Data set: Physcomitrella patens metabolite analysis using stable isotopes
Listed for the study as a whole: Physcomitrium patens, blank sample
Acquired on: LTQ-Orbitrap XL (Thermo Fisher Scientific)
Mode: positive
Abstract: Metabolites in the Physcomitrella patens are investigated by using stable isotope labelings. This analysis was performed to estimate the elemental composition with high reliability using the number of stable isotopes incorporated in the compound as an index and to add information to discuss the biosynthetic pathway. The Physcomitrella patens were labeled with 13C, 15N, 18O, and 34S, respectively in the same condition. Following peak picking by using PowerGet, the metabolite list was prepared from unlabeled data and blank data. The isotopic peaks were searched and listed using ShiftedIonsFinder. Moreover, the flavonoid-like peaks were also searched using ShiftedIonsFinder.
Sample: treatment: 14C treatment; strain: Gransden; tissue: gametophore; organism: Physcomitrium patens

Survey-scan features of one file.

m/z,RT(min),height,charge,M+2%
302.066,6.08,5.0e4,-,-
280.995,6.08,3.2e4,-,-
478.353,6.08,2.9e4,-,-
296.134,6.10,6.8e4,-,-
199.975,6.13,7.9e4,-,-
198.097,6.13,7.6e4,-,-
346.134,6.13,6.0e4,-,-
261.037,6.13,5.1e4,-,-
149.045,6.13,3.8e4,-,-
199.101,6.13,3.7e4,-,-
158.949,6.13,3.5e4,-,-
102.091,6.13,2.9e4,-,-
262.040,6.13,2.9e4,-,-
236.096,6.16,2.1e5,-,-
118.086,6.16,1.3e5,-,-
237.099,6.16,9.0e4,1,-
119.090,6.16,3.8e4,-,-
117.029,6.20,1.2e5,-,-
439.161,6.20,8.4e4,-,-
135.040,6.20,6.8e4,-,-
438.158,6.20,6.7e4,-,-
324.115,6.20,6.7e4,-,-
293.977,6.20,4.5e4,-,-
440.165,6.20,4.4e4,1,-
118.033,6.20,3.9e4,-,-
178.058,6.20,3.3e4,-,-
326.122,6.20,3.1e4,-,-
412.150,6.20,2.9e4,-,-
531.178,6.23,2.3e5,1,-
305.165,6.23,2.1e5,-,-
705.226,6.23,1.7e5,-,-
222.120,6.23,8.0e4,-,-
152.584,6.23,8.0e4,-,-
306.168,6.23,7.8e4,-,-
325.118,6.23,7.0e4,-,-
592.167,6.23,6.7e4,-,-
204.087,6.23,5.7e4,-,-
593.170,6.23,5.4e4,1,-
153.086,6.23,5.2e4,-,-
591.163,6.23,5.0e4,-,-
153.076,6.23,4.0e4,-,-
153.588,6.23,3.4e4,-,-
520.182,6.26,2.3e5,-,-
521.185,6.26,1.9e5,-,-
177.065,6.26,1.7e5,-,-
760.148,6.26,1.6e5,1,38
519.178,6.26,1.6e5,-,-
216.021,6.26,1.5e5,1,-
407.036,6.26,1.4e5,-,-
522.189,6.26,1.2e5,-,-
759.143,6.26,1.1e5,-,-
408.039,6.26,1.1e5,1,9
584.095,6.26,1.1e5,1,25
583.092,6.26,1.0e5,-,-
523.192,6.26,6.9e4,-,-
758.138,6.26,6.4e4,-,-
628.151,6.26,6.4e4,1,-
696.236,6.26,5.6e4,-,-
406.028,6.26,5.6e4,-,-
177.069,6.26,5.3e4,-,-
627.148,6.26,5.1e4,-,-
505.013,6.26,4.7e4,-,-
697.240,6.26,4.4e4,1,52
178.062,6.26,4.3e4,-,-
506.166,6.26,4.3e4,1,-
582.083,6.26,4.3e4,-,-
228.018,6.26,4.1e4,-,-
247.025,6.26,3.7e4,-,-
680.060,6.26,3.1e4,-,-
391.072,6.26,3.1e4,-,-
178.017,6.26,3.0e4,-,-
223.123,6.26,3.0e4,-,-
199.044,6.26,3.0e4,-,-
177.066,6.30,1.2e5,1,69
136.507,6.30,1.1e5,-,-
275.979,6.30,9.3e4,-,-
246.100,6.30,6.2e4,-,-
276.987,6.30,5.6e4,-,-
506.017,6.30,5.2e4,-,-
137.009,6.30,4.5e4,-,-
192.087,6.30,4.0e4,-,-
276.982,6.30,3.5e4,-,-
121.072,6.30,3.4e4,-,-
505.163,6.30,3.4e4,-,-
844.288,6.30,3.3e4,-,-
244.093,6.33,1.8e5,-,-
245.096,6.33,1.4e5,-,-
220.064,6.33,9.4e4,-,-
328.958,6.33,5.4e4,1,-
205.082,6.36,2.3e5,-,-
193.109,6.36,1.8e5,-,-
232.980,6.36,1.8e5,-,-
206.085,6.36,1.5e5,-,-
141.959,6.36,1.4e5,-,-
182.985,6.36,1.2e5,-,-
428.099,6.36,1.2e5,-,-
129.066,6.36,1.0e5,-,-
427.095,6.36,8.2e4,-,-
429.102,6.36,7.2e4,-,-
214.553,6.36,5.8e4,-,-
